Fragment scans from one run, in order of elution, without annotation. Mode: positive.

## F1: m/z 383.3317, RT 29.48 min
383.3322:100 366.3002:3 365.2698:33 364.2761:2 355.3575:2 347.2348:4 337.2555:2 327.1599:9 325.1540:5 324.3026:2 323.1770:10 309.2408:3 301.2610:4 295.2558:5 285.3350:1 281.1028:2 271.1848:3 269.2345:2 267.2014:1 255.0957:2 253.0995:5 251.1089:2 247.2280:3 243.2358:2 239.2101:2 237.1509:2 225.1420:2 223.1842:2 211.1290:2 209.0615:2 183.1070:2 163.1348:4 157.1690:3 137.0253:3 123.0517:3 95.0792:1

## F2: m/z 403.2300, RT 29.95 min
384.2297:5 284.2673:19 283.2639:100

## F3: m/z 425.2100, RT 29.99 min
408.3339:17 407.2918:55 406.3972:9 389.2793:7 383.4196:8 381.3128:5 379.3159:7 369.2902:6 367.1754:15 366.1397:8 365.2390:100 364.2972:4 363.3554:5 351.2099:8 343.2041:5 337.2600:9 325.1973:5 323.3296:4 311.3275:4 307.1988:4 295.2568:14 293.2643:8 281.2719:7 267.1384:5 253.2402:5 251.1444:5 237.1723:7 223.0999:4 209.1237:5 181.2087:4

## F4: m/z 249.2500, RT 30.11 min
231.1086:10 132.1387:100 118.1312:31

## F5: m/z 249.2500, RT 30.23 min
231.1149:10 132.1255:100 118.0914:29

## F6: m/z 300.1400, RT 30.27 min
283.2091:100 282.1945:79 281.1217:6 273.2467:5 272.2417:9 271.3071:5 259.0110:7 258.0906:14 256.0532:6 254.3093:16 244.1058:6 243.2186:6 242.1263:14 241.2263:7 240.1393:25 239.2356:4 238.1093:5 237.0436:12 226.2534:6 225.1091:6 200.0639:37 199.1754:57 99.1132:5 81.0359:5

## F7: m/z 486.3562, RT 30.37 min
468.8484:62 465.0477:50 460.8659:60 412.2130:69 390.8320:65 367.3596:76 345.1116:54 334.2537:50 329.1722:73 301.2097:80 283.2613:100 268.7914:61 265.1418:86 261.9613:61 241.0387:57 233.0757:57 211.8754:55 142.8567:56 134.9773:55 101.0604:67 95.0852:85

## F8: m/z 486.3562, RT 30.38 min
486.3569:98 469.2553:56 468.3445:37 467.5128:9 451.3084:13 450.1550:9 444.3934:4 442.2309:5 428.2276:16 426.9719:5 426.0892:24 423.2303:6 412.2131:6 404.1552:4 401.1650:20 399.2575:100 397.3545:4 384.1921:4 382.2786:5 326.2690:5 283.2569:6

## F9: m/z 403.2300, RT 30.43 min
385.3149:13 384.4439:4 329.1675:27 284.2953:26 283.3090:100

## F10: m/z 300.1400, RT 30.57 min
283.1512:100 282.2177:57 281.2125:7 272.3381:7 265.2454:5 259.0272:10 258.1717:9 256.2203:6 255.2602:5 254.2891:9 243.2408:5 242.1399:9 241.1323:11 240.2642:18 226.9966:5 226.1399:5 225.2471:9 200.1874:35 199.1970:58

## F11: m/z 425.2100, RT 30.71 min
408.3511:15 407.3138:55 406.2845:10 389.3000:8 383.2353:5 381.3478:5 379.3600:5 367.2036:17 366.2064:7 365.2349:100 351.2431:6 343.2963:4 337.2371:9 323.2414:5 311.1990:5 309.2654:5 295.1293:15 293.0294:5 281.1656:6 267.2214:6 253.0142:4 251.2037:6 239.1678:6 237.2111:5 223.1712:5 123.0746:6

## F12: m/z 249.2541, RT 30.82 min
231.0916:11 132.0716:100 118.1008:29

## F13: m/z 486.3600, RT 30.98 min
411.1523:65 361.8380:71 348.1508:65 314.7987:69 283.2659:95 266.0423:68 265.1410:100 208.9653:69 195.0455:71 190.7870:58 139.0781:73 133.0861:79 106.0497:67

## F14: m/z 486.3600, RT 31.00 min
477.7653:13 469.3309:74 468.2629:83 458.5609:4 451.3030:20 450.2452:19 449.4446:5 443.3971:4 442.4110:5 441.2541:5 440.4353:4 428.2531:24 427.3248:7 426.2485:32 425.3671:10 423.3466:6 412.1588:8 411.2845:4 410.3390:5 404.1518:5 402.1375:5 401.1833:21 400.2352:4 399.2767:100 398.6623:21 388.3280:4 365.2017:4 356.2744:6 337.2961:9 325.1669:5 301.2382:5 283.1863:7 270.9915:5

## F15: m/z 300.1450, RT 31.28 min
283.2696:100 282.2080:82 270.2236:5 265.1642:9 264.1986:5 258.2582:8 257.2793:5 254.2515:15 242.0956:14 240.1227:29 225.2283:5 214.9681:5 200.0938:28 199.1614:42 169.1556:5 123.1623:7

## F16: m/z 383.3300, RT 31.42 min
383.3267:100 366.2195:3 365.2675:35 355.4323:2 347.2343:3 341.3114:2 339.3022:3 337.2939:2 327.1714:8 325.2201:4 323.2125:9 321.2527:2 311.1581:2 309.1632:2 301.2325:4 295.0974:5 285.2897:2 283.2328:1 281.2715:2 269.2600:3 267.2363:3 253.1241:6 251.1476:2 247.2863:4 243.2846:2 239.1908:3 237.1372:2 225.2395:2 213.2237:2 211.1457:2 209.1048:2 197.1187:2 163.1567:4 157.1486:3 137.0882:2 123.0511:2

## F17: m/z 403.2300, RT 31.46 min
384.2291:6 284.2673:20 283.2639:100

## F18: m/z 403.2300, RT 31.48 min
385.2566:12 384.2791:4 329.1565:31 284.2573:22 283.2882:100

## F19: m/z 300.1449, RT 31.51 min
283.1678:94 282.2130:100 281.2330:4 265.1443:6 264.1442:6 259.0793:12 258.2632:16 257.3230:5 256.1182:8 255.2243:8 254.1918:11 244.0834:7 243.2918:7 241.2271:6 240.1628:23 239.2156:8 238.2340:6 237.1226:5 225.1241:10 215.1034:5 214.2084:4 211.1289:5 200.1674:46 199.0749:41 111.0066:5 101.0839:4

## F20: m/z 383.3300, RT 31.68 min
366.1954:6 365.2305:100 347.2106:9 341.2244:7 339.2209:7 337.2887:6 327.0735:26 325.0996:11 323.1119:32 321.2662:6 311.2119:6 309.1370:9 301.2327:11 295.1538:16 281.1372:7 271.1315:8 269.0981:5 267.1366:5 265.1576:5 257.2398:5 253.1475:20 251.2275:6 247.2289:13 239.2092:10 237.0368:6 225.1275:7 223.1119:7 211.1474:7 197.1387:5 193.1187:6 183.1891:5 163.1187:10 157.1351:11 137.1376:5 123.0553:7 109.1000:6

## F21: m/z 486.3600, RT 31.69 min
468.3823:69 425.1667:85 329.1757:85 283.2632:100 265.1408:76 246.2042:56 230.2438:54 181.2070:67 130.0562:61 124.8532:56 123.0407:83

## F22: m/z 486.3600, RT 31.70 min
477.3101:5 469.2682:66 468.2406:57 451.2717:12 450.2916:8 444.1796:7 442.2828:5 440.2930:8 428.3180:15 427.2638:5 426.3473:20 409.0512:4 401.1915:16 399.2698:100 398.2714:8 396.3094:5 367.3065:6 356.2225:4 311.1396:5 283.2505:5

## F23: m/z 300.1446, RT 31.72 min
283.1880:68 282.1417:100 264.2205:7 259.0872:7 258.1873:15 256.1593:5 254.2638:19 244.0999:8 243.2526:6 240.1177:22 239.2709:7 200.0780:31 199.1147:40 128.0313:4

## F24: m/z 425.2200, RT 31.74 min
425.2147:100 408.2740:7 407.2697:18 406.3758:4 389.3403:4 383.1968:3 381.1633:2 379.3201:2 369.2785:2 367.1887:6 366.2105:2 365.1903:40 364.2787:2 351.1772:3 343.1747:3 337.2450:4 311.1505:2 295.1529:5 281.2031:2 267.1793:3 251.1513:2 237.1588:2 209.1259:2 181.0950:2 137.0907:2 123.0150:2

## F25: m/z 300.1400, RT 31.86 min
283.1374:100 282.1846:71 281.1456:7 265.1222:9 264.1911:13 259.0142:7 258.1338:12 256.1427:9 255.1402:5 254.1139:14 243.1068:6 242.1099:9 240.1335:21 239.2091:12 238.1058:5 237.0595:5 226.1465:7 225.0999:9 212.2018:5 200.0699:31 199.0720:46 188.1385:5 128.0751:4

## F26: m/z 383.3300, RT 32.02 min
383.3353:100 366.2185:4 365.2508:37 355.4272:2 347.1477:3 341.1942:3 337.1911:3 327.1828:9 325.1408:4 324.2656:2 323.2343:10 309.1202:3 301.2380:3 295.1269:7 283.0719:2 281.1760:2 271.2251:2 267.2234:3 253.0935:9 251.1161:2 247.2453:4 239.1255:4 227.1953:2 225.1254:2 213.1267:2 211.0872:2 209.1122:2 183.0249:2 181.1196:2 177.2234:2 163.1264:3 157.1446:3 137.0029:2 135.1120:2 123.1106:3 81.0809:2

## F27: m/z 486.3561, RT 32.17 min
469.3430:55 468.3658:48 467.4265:12 451.2981:8 450.2414:6 442.2694:6 441.3486:4 428.2267:10 427.1138:4 426.1853:20 411.0736:4 409.3162:6 401.1799:18 399.3012:100 396.2611:6 367.3960:5 356.1807:5 355.3209:5 354.4179:5 293.1927:4

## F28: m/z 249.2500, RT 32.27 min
231.1228:11 132.1220:100 118.1144:29

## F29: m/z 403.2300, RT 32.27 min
384.2291:6 284.2672:25 283.2638:100

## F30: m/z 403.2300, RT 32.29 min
385.2501:13 384.2704:4 343.0541:5 329.1077:31 284.2603:27 283.2770:100

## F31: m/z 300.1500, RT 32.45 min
283.1939:100 282.1368:90 281.1792:8 272.7120:5 268.0832:5 265.2449:5 264.2880:6 258.9582:8 258.0239:16 256.9929:6 256.1770:10 254.1932:16 253.2404:4 252.2475:4 244.1447:4 243.2374:9 242.1241:10 241.1399:5 240.1074:25 239.0927:6 237.1384:5 226.2545:8 215.1243:5 212.1715:7 200.0878:29 198.9912:59 196.2020:7 169.1251:5 168.1476:5 154.9959:5

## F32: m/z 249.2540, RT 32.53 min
231.1369:10 132.1072:100 118.1253:30

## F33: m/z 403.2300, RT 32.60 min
384.2296:6 284.2676:23 283.2642:100

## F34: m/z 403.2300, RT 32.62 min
385.3157:14 384.3811:5 343.1673:4 329.1233:29 284.2623:25 283.2999:100

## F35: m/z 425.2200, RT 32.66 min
408.3748:17 407.2855:42 406.3927:9 389.2489:7 383.3495:6 381.2825:4 379.2585:8 369.2509:5 367.2124:13 366.1891:5 365.2705:100 351.1791:5 337.2892:8 311.2119:6 295.1911:13 281.2123:5 267.2493:5 239.1299:4 123.0422:4

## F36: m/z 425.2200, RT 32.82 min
425.2150:100 408.2955:7 407.2679:19 406.4058:5 389.2856:3 383.2352:2 381.2739:2 379.3237:3 369.1230:2 367.2519:5 366.3544:3 365.1483:39 351.1949:2 343.2231:2 337.2518:3 295.1077:5 293.1100:2 281.1861:3 267.2274:2 251.1670:2 239.0917:2 237.1886:2 209.0922:2 181.1611:2 123.0613:2

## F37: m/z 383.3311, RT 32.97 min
366.1324:12 365.2668:100 355.3442:6 347.1776:11 341.2592:7 339.2096:6 337.2934:11 327.1464:29 325.1213:18 323.2159:34 321.2415:6 311.1969:8 309.1080:11 301.1901:11 295.1414:19 280.9276:6 271.3232:6 269.0755:5 267.2010:7 265.1572:6 253.0439:22 251.2958:5 247.2043:10 239.2730:9 237.0692:5 223.1039:5 211.1380:6 209.1423:7 195.1923:6 193.2094:6 183.1048:5 181.1585:5 157.1929:11 137.1024:6 123.0541:8 95.0551:5

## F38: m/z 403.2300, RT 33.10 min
384.2291:6 284.2672:23 283.2639:100

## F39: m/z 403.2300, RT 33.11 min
386.1779:5 385.2581:12 384.3000:5 343.1192:5 329.1166:28 284.2614:26 283.2755:100

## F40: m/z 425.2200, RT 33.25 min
408.3402:16 407.3440:49 389.2696:9 383.2626:5 381.3054:5 379.2312:7 367.0732:17 365.2565:100 351.2238:5 343.2019:4 337.2426:7 325.1043:5 323.3052:4 311.1963:5 295.2320:11 281.1541:4 267.2105:5 253.1809:4 251.1444:5 239.1690:7 237.1400:5 223.1817:4

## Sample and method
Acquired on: LTQ Velos ETD
Sample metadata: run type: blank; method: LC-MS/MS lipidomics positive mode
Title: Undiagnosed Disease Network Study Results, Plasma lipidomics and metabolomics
